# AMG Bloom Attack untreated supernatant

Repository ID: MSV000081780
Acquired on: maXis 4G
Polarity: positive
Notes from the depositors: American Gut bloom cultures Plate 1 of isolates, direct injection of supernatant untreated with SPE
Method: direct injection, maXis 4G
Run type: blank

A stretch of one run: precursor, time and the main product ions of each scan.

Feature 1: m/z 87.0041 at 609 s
mz,intensity
77.0048,100

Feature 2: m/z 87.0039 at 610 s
mz,intensity
81.9992,21
87.0036,100

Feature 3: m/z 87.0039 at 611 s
mz,intensity
77.9995,13
87.0036,100

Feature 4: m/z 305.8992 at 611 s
mz,intensity
177.8656,18
179.8821,46
180.8933,17
190.8669,18
193.8601,23
198.8987,24
208.8868,67
213.8848,17
214.8943,16
215.8996,16
226.8929,56
253.8772,18
253.9216,30
254.8860,19
258.8887,16
259.9889,16
264.8796,18
272.0042,19
281.8869,31
282.8846,100
283.8776,28
284.8800,23

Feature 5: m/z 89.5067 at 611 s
mz,intensity
77.9986,7
86.0053,3
87.0038,100

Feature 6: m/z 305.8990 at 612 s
mz,intensity
89.9624,12
160.0076,11
180.8906,17
195.8762,15
196.8770,12
197.8861,16
198.8981,12
199.8645,11
215.9029,27
226.8949,41
232.8433,10
236.8672,13
238.8923,11
244.8839,12
253.8753,14
254.8886,18
258.8861,22
264.8710,26
276.8733,15
281.8832,21
282.8831,100
295.9107,15

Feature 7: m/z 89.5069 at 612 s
mz,intensity
77.9982,8
87.0039,100

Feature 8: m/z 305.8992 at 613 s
mz,intensity
190.8692,12
197.8873,16
198.0874,10
208.8833,33
209.8867,13
213.8777,10
220.8893,13
226.8935,75
232.8523,13
236.8744,12
246.8640,15
253.8801,25
254.8836,15
262.8700,19
264.8716,34
271.9001,13
280.8799,11
282.8855,100
283.8872,27
284.8842,11
286.3360,12
295.9146,12

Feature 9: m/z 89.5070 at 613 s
mz,intensity
77.9983,8
86.0049,3
87.0037,100

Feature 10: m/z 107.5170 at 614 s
mz,intensity
77.0011,8
77.9999,6
81.9974,6
86.0070,100
87.0039,89
88.9324,31
89.9447,3
89.9658,11
95.0113,63
96.0090,69
97.0269,9
98.0127,7
99.0060,4
99.9464,15
103.1068,4
104.0026,11
105.0107,8

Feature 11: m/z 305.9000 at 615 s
mz,intensity
133.0733,9
172.8618,10
190.8716,15
197.8899,41
208.8808,38
213.8828,12
215.8999,14
215.9614,9
226.8936,39
246.8646,25
253.8766,16
254.8833,16
255.9020,17
263.8665,12
264.8705,15
265.8250,13
276.8935,13
280.8982,19
281.8868,12
282.8863,100
296.1477,10
301.1121,13

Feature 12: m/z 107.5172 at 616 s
mz,intensity
77.9982,4
85.9736,4
86.0071,100
86.0340,5
87.0036,81
87.9500,4
88.9344,9
89.9660,5
93.9563,6
94.9892,8
95.0118,81
95.0339,11
96.0090,45
98.0149,9
98.9613,6
99.0155,5
99.9485,5
100.9446,3
102.9513,4
104.0175,6
105.0140,15

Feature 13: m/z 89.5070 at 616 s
mz,intensity
77.9989,6
86.0064,4
87.0039,100

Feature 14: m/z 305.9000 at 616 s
mz,intensity
83.0364,15
142.9646,14
172.9494,14
177.8616,17
197.8915,30
201.8805,14
208.8905,25
215.9027,15
216.9837,16
219.9729,16
226.8936,17
246.8621,22
253.8852,45
254.8808,21
255.8936,16
255.9190,22
264.8770,20
276.8993,21
282.8858,100
283.2252,14
289.9099,16
300.8289,17

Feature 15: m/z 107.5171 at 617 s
mz,intensity
76.9973,8
77.9976,7
86.0066,100
86.9855,10
87.0052,49
88.0730,8
88.9543,6
89.9625,5
93.0137,10
95.0125,75
96.0092,45
99.9496,3
104.0185,7

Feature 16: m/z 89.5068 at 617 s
mz,intensity
77.9991,7
86.0058,3
87.0042,100
88.0044,2

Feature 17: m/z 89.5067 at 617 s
mz,intensity
77.9981,5
86.0068,2
87.0040,100

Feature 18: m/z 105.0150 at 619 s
mz,intensity
79.0548,67
100.9438,58
103.0378,100

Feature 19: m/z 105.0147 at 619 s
mz,intensity
76.9373,26
86.9307,45
90.0205,99
103.0176,29
103.0541,100

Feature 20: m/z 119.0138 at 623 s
mz,intensity
76.9325,23
85.9458,8
88.0036,12
88.0240,16
89.9568,15
90.9466,8
91.0139,9
94.9438,27
96.0088,69
97.0064,10
105.0158,38
106.0326,28
107.9999,15
112.9777,23
113.9625,100
114.9685,17
115.0072,11
116.9755,11

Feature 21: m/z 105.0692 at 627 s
mz,intensity
78.9931,13
79.0521,22
95.0487,11
105.0684,100

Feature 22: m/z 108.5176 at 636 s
mz,intensity
79.0007,3
81.0380,3
86.0067,12
87.0040,100
90.9477,7
95.0107,16
96.0099,99
105.0132,13
106.0161,9

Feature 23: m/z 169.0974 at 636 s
mz,intensity
84.9583,17
85.9360,6
98.0356,7
102.9716,8
105.0714,14
110.0210,8
111.0620,11
113.1098,9
113.9613,11
117.0746,9
124.0946,9
139.0871,12
139.1290,10
140.0329,11
141.1012,11
141.1187,8
141.1415,9
147.0264,6
149.9436,9
162.9676,7
163.0580,11
169.0951,100

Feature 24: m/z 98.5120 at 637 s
mz,intensity
74.9747,2
77.9988,8
78.9983,4
79.0174,3
82.9941,3
86.0120,4
87.0037,100
88.0081,3
89.9729,3
95.0098,5
96.0093,68

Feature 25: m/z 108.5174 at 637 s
mz,intensity
74.9948,3
77.0024,4
77.9971,15
86.0013,4
87.0046,89
95.0151,4
96.0095,100
98.0062,3
99.9469,5
105.0216,12

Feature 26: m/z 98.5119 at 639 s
mz,intensity
77.9973,15
86.0034,5
87.0044,100
88.0036,8
89.9638,5
90.9475,11
95.0132,5
95.8542,5
96.0099,75
97.0061,7

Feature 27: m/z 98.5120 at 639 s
mz,intensity
78.0028,8
86.0060,3
86.9779,3
87.0037,100
88.0066,3
90.9457,3
95.0132,7
95.9795,3
96.0092,73
97.0110,3

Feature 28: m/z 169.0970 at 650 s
mz,intensity
78.9971,8
90.9419,11
96.0791,6
98.0590,6
102.9688,8
125.9868,7
126.9704,5
132.0159,9
133.0776,12
141.1069,17
143.0550,7
145.0546,12
163.0096,6
169.0985,100

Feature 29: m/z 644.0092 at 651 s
mz,intensity
84.0810,10
187.9727,9
233.9123,12
267.9406,10
269.9503,7
316.8943,7
336.9998,9
340.8758,10
344.8840,15
378.8192,7
413.4146,7
414.0284,13
415.1051,7
426.8933,8
432.9465,8
441.8684,13
453.7557,8
453.9620,9
457.8306,8
531.6627,9
588.0058,7
644.0093,100

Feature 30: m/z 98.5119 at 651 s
mz,intensity
87.0043,100
87.0673,9
88.0284,21
89.9299,8
90.9458,10
96.0077,39

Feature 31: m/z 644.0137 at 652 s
mz,intensity
197.1312,5
206.8360,12
224.9505,6
246.9243,7
257.8191,5
297.8734,6
321.3966,6
331.0946,8
396.9044,7
414.0541,6
430.9809,5
436.9821,5
443.9741,5
446.9693,6
462.8608,5
471.6660,24
491.6535,5
500.9150,6
512.8858,8
567.8430,6
570.4945,8
644.0140,100

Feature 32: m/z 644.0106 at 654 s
mz,intensity
109.0635,9
158.8680,5
198.1355,5
256.9602,7
294.8645,9
324.9815,9
326.8738,7
428.0503,7
444.7883,5
446.9628,13
483.8188,8
490.9167,9
509.2809,5
512.6641,8
513.1543,5
570.8236,8
615.7645,13
644.0136,100

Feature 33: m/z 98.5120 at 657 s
mz,intensity
77.9966,4
87.0033,100
90.9373,9
96.0091,65
96.9707,5

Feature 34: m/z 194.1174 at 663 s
mz,intensity
98.0633,5
100.9899,10
110.0728,9
124.0850,10
127.9580,12
132.9779,6
134.0918,11
135.0428,52
136.0474,10
154.0741,9
156.0587,7
164.9967,7
175.0168,14
177.0797,7
181.9234,10
183.0685,13
184.9584,6
187.9687,6
188.9337,6
194.1205,100

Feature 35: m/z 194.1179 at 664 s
mz,intensity
83.0604,7
94.0286,7
118.9548,7
121.9649,7
123.0958,9
135.0195,9
135.0491,31
137.0504,13
143.9784,7
148.0740,7
150.9682,4
162.8860,6
164.9464,6
164.9876,9
169.0255,9
170.8862,9
170.9212,8
172.9772,9
175.0848,7
182.9905,12
194.1196,100

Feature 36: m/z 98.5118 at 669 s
mz,intensity
82.9963,5
87.0043,100
96.0081,58
97.0094,19

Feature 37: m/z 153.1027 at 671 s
mz,intensity
110.0667,31
118.0673,36
118.9482,37
122.0786,36
123.0891,100
124.0957,63
133.9296,44
134.0722,27
135.0943,69
136.0971,36

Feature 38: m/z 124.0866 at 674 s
mz,intensity
80.0514,4
84.0561,4
84.9582,5
106.0723,29
108.9586,7
116.9703,5
122.0232,4
124.0850,100

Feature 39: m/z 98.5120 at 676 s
mz,intensity
78.0010,8
87.0046,55
96.0092,100
96.0410,4

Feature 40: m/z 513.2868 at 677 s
mz,intensity
84.0434,16
120.0819,47
129.0662,12
171.1522,29
195.1127,16
199.0755,17
216.1352,17
227.1069,27
229.1608,14
245.1153,100
269.1492,15
296.9072,13
327.2029,12
339.1898,12
345.1813,14
355.1620,15
429.2698,12
455.2417,16
455.2742,21
461.2921,14
510.0409,14
511.2564,14

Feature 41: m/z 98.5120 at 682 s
mz,intensity
76.9845,9
77.9988,8
87.0041,100
95.0091,9
96.0090,76
97.0092,7

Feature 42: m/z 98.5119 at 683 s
mz,intensity
77.9910,6
87.0039,100
95.9916,9
96.0100,32
97.0119,19

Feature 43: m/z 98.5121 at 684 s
mz,intensity
87.0044,100
96.0088,92
97.0106,9

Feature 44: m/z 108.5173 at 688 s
mz,intensity
86.0068,8
87.0034,100
87.9994,7
96.0097,67
97.0115,10
98.0133,8
100.0150,10
105.0145,20

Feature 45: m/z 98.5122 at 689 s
mz,intensity
87.0041,100
96.0087,49
98.5121,37

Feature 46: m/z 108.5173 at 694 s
mz,intensity
77.9979,42
87.0065,100
96.0078,63
105.0161,30

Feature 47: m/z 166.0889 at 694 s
mz,intensity
83.0605,3
84.0460,3
91.0497,4
103.0413,6
110.0606,4
120.0803,100
121.0692,4
121.0864,10
124.0661,2
124.0879,29
126.1344,6
131.0464,4
139.1261,14
148.0918,4
149.0647,8
166.0863,42

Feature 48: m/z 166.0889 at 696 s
mz,intensity
93.0586,3
93.0727,4
98.0641,4
102.0430,2
107.0487,2
107.9629,2
120.0809,100
121.0894,8
121.9567,2
124.0860,13
125.0797,4
131.0523,5
139.0886,3
140.0590,4
146.9948,4
148.0846,3
149.0238,2
149.0610,7

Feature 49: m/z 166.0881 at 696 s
mz,intensity
79.0556,2
83.0603,4
103.0541,5
107.0597,2
119.0754,2
120.0805,100
121.0551,2
121.0840,7
121.9550,2
124.0882,12
126.0858,2
131.0458,5
139.1167,4
149.0612,4
166.0870,23

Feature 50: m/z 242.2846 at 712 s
mz,intensity
120.0806,71
141.0655,56
158.9304,51
161.0705,100
179.9741,44
188.0732,69
195.9764,62
197.0928,69
225.1199,93

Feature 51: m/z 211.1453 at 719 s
mz,intensity
86.1029,8
98.0608,6
111.0646,5
127.0396,5
149.1049,3
168.0745,3
190.0705,7
194.1025,6
211.1461,100

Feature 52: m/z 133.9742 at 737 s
mz,intensity
74.9388,25
75.0624,11
86.0941,16
92.9016,5
94.8994,27
115.9624,100
118.9373,9
120.9634,7
126.9685,26
128.9243,5
133.9760,43

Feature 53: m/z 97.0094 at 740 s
mz,intensity
87.0036,100
89.0030,14
97.0079,9

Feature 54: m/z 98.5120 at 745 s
mz,intensity
78.9963,9
86.0052,21
87.0034,78
88.0041,10
90.9442,25
94.9901,10
96.0091,100
97.0111,50

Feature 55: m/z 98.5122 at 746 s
mz,intensity
78.0018,8
82.9960,7
86.0077,5
87.0041,100
88.0099,5
90.9519,8
95.0125,7
96.0100,20
97.0108,31

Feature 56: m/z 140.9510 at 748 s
mz,intensity
82.0259,11
84.9541,10
88.9301,7
88.9522,5
90.9470,6
96.9724,8
98.9848,8
99.0469,17
100.9442,7
101.9518,8
104.9471,7
107.9478,7
114.9646,11
115.9602,6
119.0198,12
122.0718,9
128.9614,10
129.9512,6
131.9796,11
135.9507,8
140.9520,100

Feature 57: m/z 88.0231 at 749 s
mz,intensity
86.0045,100

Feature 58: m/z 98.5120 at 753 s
mz,intensity
77.9968,9
86.0055,4
87.0041,95
88.0226,2
89.9402,3
90.9473,4
96.0094,100
97.0095,7

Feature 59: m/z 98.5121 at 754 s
mz,intensity
77.9986,8
86.0070,7
87.0040,74
88.9513,2
95.0150,3
96.0096,100

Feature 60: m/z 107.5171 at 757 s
mz,intensity
77.9978,27
86.0050,100
87.0004,53
88.9551,18
95.0103,46
96.0132,18
97.9478,19
99.0092,32
104.0152,26
105.0139,33
105.9318,10

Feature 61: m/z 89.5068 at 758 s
mz,intensity
77.9984,6
86.0060,4
87.0041,100

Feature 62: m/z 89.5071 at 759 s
mz,intensity
77.9985,5
86.0062,3
87.0041,100

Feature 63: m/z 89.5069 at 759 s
mz,intensity
77.9973,4
86.0039,3
87.0039,100
